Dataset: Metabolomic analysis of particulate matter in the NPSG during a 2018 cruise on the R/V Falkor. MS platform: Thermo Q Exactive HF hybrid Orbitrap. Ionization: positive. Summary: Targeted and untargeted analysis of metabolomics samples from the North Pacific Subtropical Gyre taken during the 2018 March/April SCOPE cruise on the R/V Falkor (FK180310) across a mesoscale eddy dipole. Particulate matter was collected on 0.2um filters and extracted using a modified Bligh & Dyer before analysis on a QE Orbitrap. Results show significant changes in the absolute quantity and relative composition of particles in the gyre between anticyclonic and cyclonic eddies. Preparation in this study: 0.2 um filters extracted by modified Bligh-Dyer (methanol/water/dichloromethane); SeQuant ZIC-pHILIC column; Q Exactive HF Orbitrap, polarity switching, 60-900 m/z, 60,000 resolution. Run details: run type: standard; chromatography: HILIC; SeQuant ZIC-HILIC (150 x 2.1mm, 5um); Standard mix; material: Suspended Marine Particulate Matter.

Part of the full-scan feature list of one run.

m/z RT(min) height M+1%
122.970 19.97 3.9e4 -
142.048 20.00 6.4e4 -
73.077 20.01 4.6e4 -
74.033 20.01 4.2e4 -
98.991 20.03 6.9e4 -
130.967 20.05 8.5e4 -
182.078 20.08 1.3e5 -
102.536 20.08 4.2e4 -
123.394 20.11 5.3e4 -
140.017 20.11 4.2e4 -
137.981 20.15 3.9e4 -
140.082 20.20 5.8e4 -
112.087 20.23 4.0e4 -
98.991 20.24 8.2e4 -
216.969 20.24 3.9e4 -
62.982 20.33 2.3e5 -
128.954 20.35 2.4e5 -
119.086 20.35 4.7e4 -
146.081 20.35 4.2e4 -
204.942 20.35 3.9e4 -
122.970 20.36 7.0e4 -
307.956 20.36 6.1e4 -
226.936 20.41 5.0e4 -
145.934 20.44 5.4e4 -
256.263 20.45 3.9e4 -
112.062 20.47 5.9e4 -
226.180 20.48 4.2e4 -
112.087 20.50 5.6e4 -
96.056 20.50 4.5e4 -
98.991 20.51 8.2e4 -
240.986 20.51 5.7e4 -
261.946 20.54 3.9e4 -
218.955 20.56 4.4e4 -
225.038 20.56 4.0e4 -
295.978 20.57 3.9e4 -
98.991 20.59 9.7e4 -
167.050 20.62 4.7e4 -
216.969 20.63 4.1e4 -
102.536 20.65 4.7e4 -
239.985 20.67 1.9e5 -
181.086 20.67 3.8e4 -
112.087 20.68 3.8e4 -
183.035 20.71 6.6e4 -
370.991 20.74 4.1e4 -
116.002 20.76 2.7e5 -
215.972 20.76 4.4e4 -
266.223 20.76 3.9e4 -
104.908 20.82 7.3e4 -
114.559 20.91 2.4e5 -
523.896 20.95 6.1e4 -
117.989 20.95 4.3e4 -
201.001 20.95 4.0e4 -
132.966 20.97 1.7e5 -
101.028 20.98 1.2e5 -
196.961 20.98 5.1e4 -
120.033 21.00 1.1e5 -
127.076 21.00 5.6e4 -
176.026 21.01 1.7e5 -
269.974 21.01 4.4e4 -
542.940 21.01 4.1e4 -
118.986 21.01 4.1e4 -
142.035 21.03 3.9e4 -
183.033 21.04 6.5e4 -
112.087 21.04 4.2e4 -
101.985 21.06 9.2e4 -
99.041 21.06 7.3e4 -
122.970 21.06 6.1e4 -
503.912 21.06 4.0e4 -
83.018 21.07 1.1e5 -
115.557 21.10 5.0e4 -
144.031 21.10 4.7e4 -
119.036 21.13 9.0e4 -
130.933 21.13 7.6e4 -
439.995 21.13 5.1e4 -
192.954 21.18 4.4e4 -
134.999 21.19 1.6e5 -
136.996 21.19 6.2e4 -
136.000 21.19 4.3e4 -
214.971 21.21 8.5e4 -
289.984 21.21 6.5e4 -
284.988 21.22 1.1e5 -
169.050 21.22 4.3e4 -
415.982 21.22 3.9e4 -
114.559 21.24 2.4e5 -
225.038 21.24 4.7e4 -
183.036 21.26 5.6e4 -
145.028 21.26 5.2e4 -
292.175 21.27 4.0e4 -
112.062 21.30 4.1e4 -
74.531 21.32 4.4e4 -
253.965 21.35 9.1e4 -
212.938 21.35 7.1e4 -
238.988 21.36 1.8e5 -
237.001 21.36 5.5e4 -
305.956 21.36 4.9e4 -
236.953 21.38 2.2e5 -
303.959 21.38 1.0e5 -
200.005 21.38 6.2e4 -
304.960 21.38 3.9e4 -
98.991 21.39 2.5e5 -
198.008 21.39 2.4e5 -
267.976 21.39 1.7e5 29
222.024 21.39 1.0e5 -
238.951 21.39 8.9e4 -
237.954 21.39 8.6e4 -
223.021 21.41 1.1e5 -
181.994 21.41 8.8e4 -
328.904 21.41 8.1e4 -
239.964 21.41 7.9e4 -
311.966 21.41 7.2e4 -
302.925 21.42 2.1e5 -
245.969 21.42 1.9e5 -
154.948 21.42 1.5e5 -
303.926 21.42 9.7e4 -
198.971 21.42 6.7e4 -
81.981 21.42 6.7e4 -
290.922 21.42 6.4e4 -
304.901 21.42 4.2e4 -
196.973 21.44 2.4e5 -
140.017 21.44 2.2e5 -
368.897 21.44 1.7e5 -
300.905 21.44 1.6e5 -
261.946 21.44 1.4e5 -
289.958 21.44 1.3e5 -
187.978 21.44 1.0e5 -
434.869 21.44 9.8e4 -
304.922 21.44 8.9e4 -
369.898 21.44 8.6e4 -
180.998 21.44 7.3e4 -
197.974 21.44 6.6e4 -
266.942 21.44 6.6e4 -
223.003 21.44 6.2e4 -
247.933 21.44 4.6e4 -
99.992 21.44 3.9e4 -
204.942 21.45 1.9e5 -
285.961 21.45 1.3e5 -
224.950 21.45 1.2e5 -
223.953 21.45 1.1e5 -
370.895 21.45 6.8e4 -
194.940 21.45 6.5e4 -
236.072 21.45 4.8e4 -
271.115 21.45 4.6e4 -
167.010 21.45 4.2e4 -
288.924 21.47 2.5e5 27
326.884 21.47 2.0e5 -
163.978 21.47 1.7e5 -
91.543 21.47 1.1e5 -
614.788 21.47 1.1e5 -
83.039 21.47 1.1e5 -
138.983 21.47 1.1e5 -
89.060 21.47 5.4e4 -
310.906 21.48 2.5e5 31
242.914 21.48 2.3e5 -
144.928 21.48 1.5e5 -
227.971 21.48 1.2e5 -
442.849 21.48 9.4e4 -
60.056 21.48 7.8e4 -
82.978 21.48 7.2e4 -
180.940 21.48 6.8e4 -
106.972 21.48 6.4e4 -
590.805 21.48 5.8e4 -
206.940 21.48 5.1e4 -
229.950 21.50 2.3e5 -
588.807 21.50 2.0e5 -
442.864 21.50 1.8e5 -
458.827 21.50 1.5e5 -
128.576 21.50 1.2e5 -
352.876 21.50 1.0e5 -
366.876 21.50 9.3e4 -
99.532 21.50 6.5e4 -
414.850 21.51 2.7e5 -
778.830 21.51 2.5e5 -
334.865 21.51 2.4e5 -
742.744 21.51 2.3e5 -
592.803 21.51 2.3e5 -
477.836 21.51 2.3e5 -
189.957 21.51 1.9e5 -
83.038 21.51 1.9e5 -
440.830 21.51 1.9e5 -
438.865 21.51 1.7e5 -
658.775 21.51 1.7e5 -
544.830 21.51 1.6e5 -
497.830 21.51 1.6e5 -
480.822 21.51 1.6e5 -
392.855 21.51 1.3e5 -
506.831 21.51 1.2e5 -
546.794 21.51 1.1e5 -
123.986 21.51 9.1e4 -
625.785 21.51 7.1e4 -
83.536 21.53 2.7e5 -
90.526 21.53 1.8e5 -
